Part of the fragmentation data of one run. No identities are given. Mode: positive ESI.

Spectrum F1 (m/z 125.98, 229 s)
30-100%: 84.96
5-30%: 120.98	102.97	108.05	125.98	126.06
0-5%: 109.03	126.10

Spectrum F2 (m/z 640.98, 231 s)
30-100%: 602.02	641.00	582.02	603.01	562.01
5-30%: 628.67	540.01	594.50	305.96	268.99	317.50	448.97	506.90	383.32	120.00	439.96	171.95	274.94	178.89	502.02	151.04	303.00	459.98	500.33	635.03	393.96	637.99	168.98	276.98	289.95	637.36	640.81	331.96	343.88	357.90	532.94

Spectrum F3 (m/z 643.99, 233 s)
30-100%: 644.01	641.00
5-30%: 602.03	641.50	603.02	542.00
0-5%: 643.91	124.00	290.94	177.01	479.99	538.02	637.97	228.91	579.39	642.30	327.97	252.94	319.93	455.99	522.01	643.70	406.85	505.50	247.93	577.59	624.04	248.99	222.92	276.49	337.48	453.93	351.97	427.95	149.10	268.92

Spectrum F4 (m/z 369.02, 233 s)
30-100%: 348.50	357.51	338.50	347.51
5-30%: 328.50	307.49	247.93	297.49	276.49	337.51	327.50	349.00	279.48	339.50	360.02	318.50	229.92	356.52	339.73	317.49	337.99	306.49	279.04	339.00
0-5%: 353.23	289.95	243.94	331.96	369.03	287.01	254.91	320.97	288.86	310.20	352.14	288.95

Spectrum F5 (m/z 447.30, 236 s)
30-100%: 447.29
5-30%: 399.49	131.00	219.04	294.89	288.72	165.37	250.15	387.12	246.97	380.90	385.94	416.94	179.09	368.88	389.03	405.50	410.91	447.18	235.57	423.04	305.03	307.50	337.11	358.99	361.08	399.27
0-5%: 156.93	198.91	349.22	396.93	199.96	207.07	336.95	389.20	218.93

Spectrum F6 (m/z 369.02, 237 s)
30-100%: 348.50	338.50	357.50	347.51
5-30%: 247.93	276.48	337.50	297.49	328.49	349.00	307.49	212.92	229.92	265.94	360.01	327.49	331.96	339.70	205.92	245.94	276.99	313.94	339.48	138.99	216.97	279.46	347.70	246.93	285.95	288.44	310.59	191.02	254.94	328.00	340.02	348.73

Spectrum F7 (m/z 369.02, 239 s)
30-100%: 348.50	357.51	338.50	347.50	337.50	297.49
5-30%: 307.49	328.50	276.48	212.91	360.01	287.95	317.19	317.49	271.93	334.07	349.01	328.47	120.97	328.99	247.93	340.31	168.01	346.51	321.22	358.00	284.50	205.35	285.50	246.92	306.49	350.00	347.95	205.98	338.71
0-5%: 200.97

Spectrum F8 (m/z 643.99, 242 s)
30-100%: 644.01
5-30%: 641.00	602.03	641.50	643.93	642.00	602.00	558.70	518.00	584.44
0-5%: 641.27	287.17	332.94	308.50	415.98	521.39	474.91	582.01	386.75	394.04	319.50	640.58	181.96	267.95	480.99	177.02	192.98	503.79	133.97	235.00	364.74	368.18	526.80	540.01	559.94	561.08

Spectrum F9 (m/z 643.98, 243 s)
30-100%: 644.01
5-30%: 602.02	641.00	641.50
0-5%: 337.51	327.65	351.89	525.09	268.93	414.96	515.43	643.80	366.25	630.96	331.22	337.06	421.73	453.99	252.97	637.97	134.92	250.91	397.13	562.01	640.38	327.45	354.90	353.00	518.00	639.98	643.75	480.04	526.81	601.93	621.01	635.60

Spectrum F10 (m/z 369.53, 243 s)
30-100%: 348.50	357.51	338.49	317.50	297.49
5-30%: 307.49	347.51	285.49	358.02	276.48	337.50	229.92	327.50	349.00	328.50	298.48	313.94	285.95	318.49	349.50	297.99	339.01	276.61	228.90	247.93	295.96	333.77	296.93	308.00	319.02	338.01	347.99
0-5%: 269.94	274.92	182.99	229.11

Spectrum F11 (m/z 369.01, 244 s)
30-100%: 357.51	347.51	348.51	297.49	338.50	337.50	349.00
5-30%: 288.49	358.01	307.50	317.50	328.50	360.01	369.35	366.51	306.49	307.90	138.99	350.01	268.48	347.18	276.49	246.93	292.95	357.48	161.70	276.98	173.98	353.95	269.94	197.19	357.74	279.98	337.36	271.97	313.99

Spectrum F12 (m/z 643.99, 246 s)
30-100%: 644.01
5-30%: 641.00	602.02	603.01	641.51	637.96	638.98	617.98
0-5%: 622.04	229.91	643.91	317.49	544.08	577.12	640.88	271.99	363.00	513.88	548.11	553.34	573.46	153.09	245.47	294.87	298.49	432.49	247.94	295.19	520.00	604.16	274.94	308.49	395.96	399.94	460.44	557.37

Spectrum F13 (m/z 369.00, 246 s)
30-100%: 348.50	297.48	357.51	288.48	338.50
5-30%: 347.50	340.00	337.50	346.51	307.49	246.92	360.01	353.95	317.50	289.49	326.50	339.50	313.94	318.70	138.98	349.01	356.96	264.48	344.43	350.51	126.93	341.00	348.03	243.94	247.94	281.18	319.00	117.01	298.98	348.73	366.40

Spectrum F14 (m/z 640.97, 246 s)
30-100%: 641.00	602.02
5-30%: 582.02	340.98	640.93	461.02	520.01	604.12	542.01	293.86	360.16	617.96	371.08	231.92	328.51	452.24	574.43	180.88	307.49	300.94	486.97	537.99	562.02	253.46	264.83	310.59	406.03	464.77	173.13	568.93	444.86	581.96	229.99	285.11	357.17	458.96

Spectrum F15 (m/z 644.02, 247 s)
30-100%: 644.01
5-30%: 641.00	602.02
0-5%: 582.01	95.92	213.93	339.61	423.89	455.98	603.02	611.94	641.48	338.99	478.30	387.29	594.92	264.48	328.00	337.50	429.47	643.89	244.82	269.93	482.50	537.81	564.92	642.01	165.94	234.98	297.49	563.98	308.49	315.04	521.00	329.00	631.25

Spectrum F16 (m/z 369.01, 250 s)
30-100%: 348.50	347.50	357.51	338.50
5-30%: 337.50	297.49	328.49	307.49	327.50	247.93	317.50	318.49	285.49	276.49	328.66	366.52	288.48	297.43	339.00	349.01	359.01	341.14	194.97	287.99	369.33	259.97	287.95	349.08
0-5%: 172.12	297.92	220.95	268.00	358.25	369.28	297.97	368.87

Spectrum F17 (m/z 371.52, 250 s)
30-100%: 348.50	357.51	347.51	338.50	337.50
5-30%: 349.01	328.50	358.01	297.49	317.49	327.50	276.48	360.01	348.01	307.49	288.48	357.73	288.99	316.50	351.00	298.49	319.01
0-5%: 299.48	329.81	247.94	326.50	185.95	360.25	230.97	167.96	246.92	143.05	348.68	136.00	329.73	339.75

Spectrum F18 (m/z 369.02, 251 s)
30-100%: 348.50	338.50	357.51	347.51
5-30%: 276.49	337.51	317.50	247.94	246.92	339.72	328.50	297.49	318.67	339.50	366.52	313.94	307.49	264.92	271.94	97.07	279.47	360.03	212.91	92.90	313.41	141.09	343.36	349.98	191.96	308.00	308.50	182.96	251.04	288.94	298.49	310.76

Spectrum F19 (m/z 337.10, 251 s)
30-100%: 337.10
5-30%: 335.19	331.22	289.01	125.02	337.32	215.10	273.57	325.89	337.04	279.23	81.07	220.94	256.99	125.04	233.02	236.97	250.94
0-5%: 337.20	263.12	274.02

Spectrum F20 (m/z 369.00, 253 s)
30-100%: 348.50	338.50	357.51
5-30%: 307.50	347.50	276.48	297.49	337.50	306.50	317.50	328.50	349.01	243.93	267.48	269.93	264.48	247.93	318.49	347.99	368.60	350.00	297.73	310.93	339.22	138.99	297.94	339.00	354.77	244.93	340.38	193.96	243.99	318.15	334.15	357.97	148.90

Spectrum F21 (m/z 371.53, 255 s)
30-100%: 357.51	348.51	297.49	347.50	338.50	349.01	247.93	317.49
5-30%: 307.49	327.50	348.45	328.50	337.50	358.01	360.01	298.48	297.99	243.94	339.50	351.02	349.50	313.94	329.49	356.50	348.41	356.72	285.95	328.99	185.95	338.74	348.01	289.99	259.87	161.02	194.95	246.92

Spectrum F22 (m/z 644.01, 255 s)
30-100%: 644.01
5-30%: 641.00	602.02	582.01	455.99
0-5%: 583.01	328.97	641.99	338.50	317.95	518.00	520.02	590.53	105.83	546.00	603.14	641.50	173.00	232.89	190.97	273.15	297.48	313.11	317.50	387.24	479.99	561.96	247.92	332.84	341.92	537.99	413.77	489.83	592.22	603.02	274.93

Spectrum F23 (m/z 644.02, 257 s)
30-100%: 644.01
5-30%: 641.01	641.51	602.02
0-5%: 627.72	641.99	583.01	617.97	540.01	641.23	570.43	601.57	639.96	594.93	308.48	377.91	542.78	246.96	441.57	585.40	495.13	603.04	248.91	274.93	308.04	317.98	171.86	206.93	303.15	304.91	375.05	544.24	558.89	304.12	358.99	120.03

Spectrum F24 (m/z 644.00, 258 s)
30-100%: 644.01
5-30%: 641.01	602.03	603.02	640.92	641.55	518.01	542.04	269.94	541.02	641.98	407.05	309.93	528.97
0-5%: 248.98	288.06	316.95	500.94	618.94	637.97	329.50	521.27	568.93	573.14	576.05	641.77	518.06	643.93	487.95	506.91	532.02	611.38	639.99	197.98	562.02	306.99

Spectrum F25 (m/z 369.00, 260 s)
30-100%: 348.50	338.50	347.51	357.50	307.49	297.49	276.48
5-30%: 337.50	339.22	333.95	267.48	328.49	254.92	285.50	308.49	340.01	318.52	245.94	347.47	247.94	342.21	348.47	346.52	243.94	316.85	358.01	328.95	349.01	210.01	307.14	341.24	354.05	136.92	174.95	360.02	308.00

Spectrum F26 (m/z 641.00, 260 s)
30-100%: 641.01	602.02
5-30%: 614.02	449.97	553.00	518.01	617.55	337.92	382.86	406.64	345.06	533.16	129.10	290.00	567.92	97.99	204.97	233.06	312.92	350.95	538.01	579.37	207.92	252.98	501.18	545.80	162.91	168.97	180.93	189.04	240.93	387.02	641.35	263.94	331.21	358.01

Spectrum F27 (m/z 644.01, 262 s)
30-100%: 644.02
5-30%: 602.03	641.01
0-5%: 455.97	244.93	466.04	537.89	631.01	508.62	198.93	224.91	642.33	498.90	578.92	489.13	623.09	413.80	566.39	642.00	350.89	599.97	603.03	324.90	336.05	597.99	606.10	641.22	290.92	352.12	517.98	581.38	348.50	488.07	528.87	538.03	562.99

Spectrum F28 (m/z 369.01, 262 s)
30-100%: 348.50	338.50	347.50	337.50
5-30%: 307.50	357.51	328.50	349.02	317.50	358.01	288.48	247.93	163.01	245.94	353.95	228.91	308.49	356.51	271.94	327.49	339.00	320.01	348.75	269.93	335.04	348.42	344.44	338.47	348.69	254.93	276.48	288.70	348.45	229.92	360.03	289.94

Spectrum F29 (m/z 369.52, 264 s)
30-100%: 348.50	357.51	338.50	297.49	327.50	347.51
5-30%: 307.49	247.93	337.50	349.01	276.48	288.48	348.01	339.50	369.36	298.49	212.92	245.94	279.49	288.42	317.51	349.50	287.72	243.94	331.95	334.86	188.99	313.95	271.94	318.01	276.99	270.94	249.90	264.90	349.19	358.00

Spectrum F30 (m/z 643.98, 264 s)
30-100%: 644.01
5-30%: 641.00	602.03	246.93	643.94	641.52
0-5%: 240.91	540.01	509.91	270.95	364.14	208.83	544.78	555.85	572.10	144.01	152.93	161.00	348.84	357.51	240.87	582.15	320.89	408.81	245.14	286.94	581.96	591.19	604.24	198.94	254.92	583.13	169.03	390.97	327.03	197.02

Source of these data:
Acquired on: impact
Run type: blank
Method: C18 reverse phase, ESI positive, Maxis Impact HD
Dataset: Malawi Legume Study
